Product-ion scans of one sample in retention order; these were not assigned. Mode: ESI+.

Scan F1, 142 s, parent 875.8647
mass_to_charge: [257.0863,339.9079,342.9623,398.8485,405.8383,431.0199,498.9153,512.9078,526.8854,528.8801,542.8845,548.8602,578.8686,593.9633,600.3902,602.8400,619.8774,620.8566,636.8260,652.7929,653.7981,656.7798,664.3519,668.8719,693.9099,713.3996,725.8455,730.8831,731.8925,743.8632,767.7869,794.8361,795.3353,815.1045,860.2041,875.8652]
height: [52,41,34,47,35,49,34,40,39,43,40,37,35,49,44,49,56,45,38,128,44,45,89,41,35,36,35,40,40,35,47,73,50,47,35,1000]

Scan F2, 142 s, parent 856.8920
mass_to_charge: [86.0335,145.0520,196.0589,235.0965,276.0761,337.9801,398.8616,406.9816,424.8329,451.8226,453.8549,455.8058,510.8614,524.8911,528.8737,544.9942,553.7230,556.9055,634.8087,652.7850,653.8066,656.8031,736.8477,739.8437,743.8588,747.8527,748.8373,757.8576,758.3308,758.3828,766.8651,767.3628,768.3517,775.8683,776.3611,776.8622]
height: [72,199,69,120,88,69,109,83,72,72,76,74,213,106,74,79,99,97,76,372,99,99,215,90,111,79,76,159,81,83,513,282,72,1000,400,282]

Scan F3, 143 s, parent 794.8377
mass_to_charge: [158.9866,166.8682,317.8985,331.9657,410.9236,416.9966,419.0916,425.8574,434.9466,451.8402,469.8199,474.9346,485.8049,500.8649,510.7099,510.8638,521.8840,526.8975,528.8744,528.9393,530.4654,551.7010,573.0284,601.3851,626.7818,652.7882,653.8010,703.9161,712.9111,730.8781,731.9055,743.8463,766.3069,769.8566,786.8530,794.8423]
height: [76,126,108,69,93,72,74,72,108,82,74,104,82,78,85,85,104,72,176,113,76,119,72,78,82,390,98,169,330,308,85,87,76,76,126,1000]

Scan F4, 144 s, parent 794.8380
mass_to_charge: [156.0676,171.0966,284.9380,303.9379,331.9053,391.2022,417.9079,422.8413,427.8665,499.4562,528.8737,554.8585,562.8898,563.3595,567.6937,577.6048,584.8470,587.7390,601.8602,606.8048,615.8909,627.8190,629.7391,634.7828,643.3354,652.7996,653.7744,712.9232,726.8685,729.8465,730.8826,731.3736,740.3944,743.8604,792.3612,794.8374]
height: [41,38,35,50,36,40,39,44,36,36,99,50,57,36,37,44,56,42,70,36,62,52,37,55,36,216,52,68,35,40,140,49,42,62,35,1000]

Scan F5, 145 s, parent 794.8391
mass_to_charge: [90.0568,149.0187,166.0399,166.8659,315.9334,374.9814,422.8538,425.8082,431.0108,439.7919,442.8202,456.9271,467.8498,474.9141,485.8059,491.9655,501.8896,526.8930,528.8723,543.3763,564.8623,564.9730,584.8317,599.8549,602.8405,605.7368,652.7907,653.7962,668.7489,690.9890,730.8766,731.3519,731.3958,777.8599,778.8283,794.8369]
height: [50,48,41,74,76,48,73,50,39,50,43,74,50,49,65,43,39,64,88,50,55,63,43,42,54,87,340,39,44,39,138,44,82,50,81,1000]

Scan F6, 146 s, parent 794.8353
mass_to_charge: [156.0000,174.9888,185.0670,227.0179,241.9413,289.0956,297.9492,299.0096,325.0277,340.8822,367.9383,374.9901,411.8358,423.8566,452.9692,472.0161,503.8161,509.7280,523.8535,528.8723,542.8904,558.8425,592.3192,652.7935,653.7985,664.3476,678.8311,685.3581,694.8201,728.9198,730.8871,731.3893,731.8790,758.8271,767.3431,794.8386]
height: [46,49,46,46,46,54,50,73,47,52,52,54,68,52,60,50,63,60,47,63,59,50,63,185,62,86,50,47,68,49,265,88,80,52,52,1000]

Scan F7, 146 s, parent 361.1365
mass_to_charge: [121.8957,125.0051,130.0571,131.0652,132.0540,135.0862,137.0832,138.0814,139.0894,145.0434,151.0877,152.0205,157.0483,163.0386,177.0524,178.0594,180.0707,182.0646,183.0707,194.0531,195.0670,197.0821,218.0938,223.0866,223.9822,239.0916,255.0652,262.0404,270.0871,284.1454,314.1409,315.1381,316.1549,341.0504,345.2419,361.1377]
height: [76,55,175,68,60,71,1000,82,85,98,55,82,74,60,631,71,66,66,158,57,74,57,60,199,74,82,142,150,66,137,104,74,63,60,66,249]

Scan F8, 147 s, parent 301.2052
mass_to_charge: [89.0594,128.0696,133.0846,177.1118,178.1164,195.1235,283.1753,284.1787]
height: [293,35,239,150,32,45,1000,123]

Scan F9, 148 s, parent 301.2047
mass_to_charge: [89.0591,128.0693,133.0846,177.1110,283.1750,284.1798]
height: [263,31,306,153,1000,146]

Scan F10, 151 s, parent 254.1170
mass_to_charge: [115.0525,121.0843,141.0653,142.0687,154.0682,165.0625,171.0219,180.0842,182.1593,190.0754,199.0855,199.1065,207.1023,207.1208,208.1147,209.1171,210.1263,212.0237,212.0733,214.0518,222.1565,227.1173,231.0356,231.8978,232.1564,236.1290,238.0350,239.0726,248.0796,254.1180]
height: [56,62,107,53,98,95,56,92,59,71,101,77,71,77,65,172,101,74,80,89,80,142,83,62,80,59,47,92,53,1000]

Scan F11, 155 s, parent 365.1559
mass_to_charge: [127.0360,211.1868,220.0751,231.0616,303.1673,305.0579,305.1490,306.1677,363.1631,365.1582]
height: [39,38,32,49,44,32,44,34,1000,856]

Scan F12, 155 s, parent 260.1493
mass_to_charge: [99.1005,116.0718,118.0486,136.9224,146.0453,177.0097,186.0805,225.2201,237.1237,241.1916,250.9621]
height: [30,31,116,34,1000,35,39,37,40,30,30]

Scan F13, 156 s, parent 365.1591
mass_to_charge: [305.1558,363.1625,365.1587]
height: [62,1000,184]

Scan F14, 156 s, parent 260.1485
mass_to_charge: [105.0689,109.1029,118.0492,127.0284,146.0176,146.0440,147.0485,147.1160,148.1888,156.1044,183.0635,213.1065,214.1524,242.1713,244.0509,244.1955,256.8800,260.1479]
height: [70,47,51,105,56,1000,333,42,44,53,60,65,193,47,58,65,42,407]

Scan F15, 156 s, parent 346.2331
mass_to_charge: [89.0597,90.0618,133.0853,177.1120,178.1154,239.1528,283.1751,327.2012,328.2053,329.2069,344.2285]
height: [429,67,361,224,31,34,31,1000,356,54,68]

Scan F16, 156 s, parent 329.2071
mass_to_charge: [81.0730,89.0595,90.0620,111.9511,133.0849,134.0889,177.1118,221.1381,239.1463,244.1112,283.1760,284.1786,288.1759,327.2016]
height: [35,949,112,33,1000,181,249,156,40,41,75,33,33,819]

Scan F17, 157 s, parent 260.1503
mass_to_charge: [84.0822,86.9635,109.0948,118.0513,118.0803,128.0329,146.0429,157.0491,170.1528,172.1233,180.0806,182.1128,184.1313,187.1369,194.0884,194.1827,197.0749,214.1430,216.9407,218.0190,221.0592,223.0446,226.0443,233.0413,251.1148,260.1481]
height: [131,69,84,69,134,60,1000,87,102,87,72,57,69,84,75,69,57,81,75,48,99,93,107,75,84,367]

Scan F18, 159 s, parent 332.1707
mass_to_charge: [86.9728,90.0541,118.0486,130.0757,140.1108,144.1006,146.0455,147.0465,147.1154,151.0161,158.0133,162.0558,165.0855,172.0954,184.1073,197.0940,198.0194,207.1516,218.0636,222.9896,225.1022,232.1005,233.0516,243.1315,271.8189,281.1447,286.1684,305.1116,312.8249,313.1249,322.1201,324.1522,330.1277,330.1887,330.2301,332.1704]
height: [40,44,33,40,58,35,1000,41,35,61,52,33,55,38,43,64,43,44,37,34,33,33,43,34,55,46,37,44,33,38,61,41,61,38,37,247]

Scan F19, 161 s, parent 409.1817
mass_to_charge: [116.0705,117.0563,126.0528,137.0125,140.0121,142.8512,189.0897,200.0771,206.1588,213.1331,230.1363,235.0919,241.0855,251.1224,257.0156,277.1021,279.1778,303.1803,315.1626,316.1108,317.1218,319.1904,323.2286,328.0689,335.0857,346.2368,349.1890,357.0546,366.1727,368.2081,368.3044,371.2130,372.2363,407.1888,407.2307,409.1840]
height: [24,23,18,18,17,23,29,28,20,37,67,18,43,23,18,17,24,18,21,17,33,29,19,17,30,18,44,24,21,23,19,47,18,409,47,1000]

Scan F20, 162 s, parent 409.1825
mass_to_charge: [349.1831,350.1920,407.1893,409.1857]
height: [97,36,1000,218]

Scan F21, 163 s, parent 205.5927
mass_to_charge: [89.0565,101.0525,119.0290,122.0833,125.0580,125.0954,128.0420,135.9002,145.0163,149.1320,159.0407,160.0546,161.0671,163.0268,179.0285,181.0414,182.0509,182.9915,183.0794,185.0739,187.0920,195.1511,196.0884]
height: [170,355,220,184,149,135,234,149,177,206,177,199,1000,213,241,149,163,128,879,277,177,262,227]

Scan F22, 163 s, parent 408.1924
mass_to_charge: [81.0715,85.0284,145.0503,147.1045,210.1093,246.1394,246.7348,272.8147,297.0591,323.1701,324.2021,331.1667,349.1456,349.1832,350.1843,351.1802,360.2231,371.2192,387.7030,390.2295,399.0037,408.1929]
height: [28,28,30,30,27,25,25,29,25,32,26,25,62,530,147,34,30,28,27,33,43,1000]

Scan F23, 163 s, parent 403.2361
mass_to_charge: [87.0432,89.0579,91.0667,103.0374,131.0692,133.0860,134.0947,175.0918,187.0902,191.0978,193.0519,219.1113,235.1173,236.1206,241.1577,257.0889,263.1483,279.1469,327.2037,330.6722,336.1658,339.2049,340.2083,349.1818,355.9616,367.1899,381.9898,385.2068,386.2112,390.4689,403.2380]
height: [205,221,33,507,110,259,80,149,36,81,42,40,46,41,38,31,36,37,33,40,36,108,51,223,34,52,39,1000,184,39,111]

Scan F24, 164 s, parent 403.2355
mass_to_charge: [89.0589,103.0395,133.0869,134.0935,135.1035,147.0634,163.0939,177.1097,181.0380,191.0902,222.1425,230.1298,235.1135,236.1196,242.1640,253.0561,258.8651,263.1483,276.1327,283.1350,283.1714,297.1552,314.0397,327.0844,327.1698,339.1964,341.9865,345.0369,358.2531,378.0278,382.0178,382.2198,383.0807,385.2056,397.9594,400.7225]
height: [384,597,178,102,89,317,92,86,86,130,124,117,108,86,89,79,114,156,79,102,168,149,86,95,98,79,92,92,98,152,89,86,83,1000,79,105]

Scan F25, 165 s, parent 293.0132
mass_to_charge: [107.0724,123.0780,128.9615,137.0843,139.0069,139.0856,145.0469,147.1053,161.0771,163.0964,199.0921,200.1039,214.0335,216.0972,216.1610,227.0129,229.1350,234.0433,250.1303,260.2037,266.1946,291.1589,293.0137]
height: [76,71,88,83,48,55,60,63,53,63,71,58,71,50,55,48,63,43,83,48,50,48,1000]

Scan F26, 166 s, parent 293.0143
mass_to_charge: [124.0686,132.1070,138.0552,140.1001,146.0694,188.9282,226.0745,231.8866,239.0638,246.1024,264.0856,268.8907,273.0982,293.0121]
height: [31,66,41,37,48,77,68,46,50,50,68,75,56,1000]

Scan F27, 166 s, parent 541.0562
mass_to_charge: [156.0112,157.0120,271.0320,272.0323,273.0284]
height: [440,33,1000,121,97]

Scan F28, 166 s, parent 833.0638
mass_to_charge: [293.0142,294.0175,295.0095,311.0291,563.0384,564.0435]
height: [1000,144,102,66,161,40]

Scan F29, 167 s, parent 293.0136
mass_to_charge: [97.9923,123.1124,124.0503,129.0636,131.0840,134.0718,148.9866,160.0140,161.0127,165.0498,167.0835,187.0861,190.1199,211.0196,234.9182,244.9733,245.0741,264.0072,274.1972,276.8751,281.8878,289.8513,291.1327,291.1572,291.1829,291.2162,293.0153]
height: [42,52,57,76,84,68,52,55,78,63,70,94,52,86,102,73,94,57,52,60,47,50,94,63,47,63,1000]

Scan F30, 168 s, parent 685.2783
mass_to_charge: [89.0598,133.0872,156.0115,177.1105,188.0202,195.0959,208.9153,221.1382,240.9055,271.0339,272.0337,273.1660,273.2154,280.0892,289.9872,293.0333,304.1008,309.1895,314.1884,327.1700,328.0065,376.1625,415.0519,415.2525,416.0086,416.2527,448.9742,454.1801,475.1142,491.8964,546.0068,577.4487,584.1827,622.0225,644.1155,664.0455]
height: [269,251,143,197,78,96,96,149,66,125,66,72,131,60,66,78,75,63,96,93,69,81,75,1000,84,409,75,69,69,63,87,63,75,63,78,75]

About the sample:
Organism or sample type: Homo sapiens
Instrument: maXis impact HD
Study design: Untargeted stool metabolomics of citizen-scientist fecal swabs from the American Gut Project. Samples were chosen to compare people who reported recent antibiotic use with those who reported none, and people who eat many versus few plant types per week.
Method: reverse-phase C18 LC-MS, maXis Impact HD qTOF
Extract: 90% ethanol-water
Material: stool (fecal swab)
Title: American Gut Phase 1 - Metabolomics
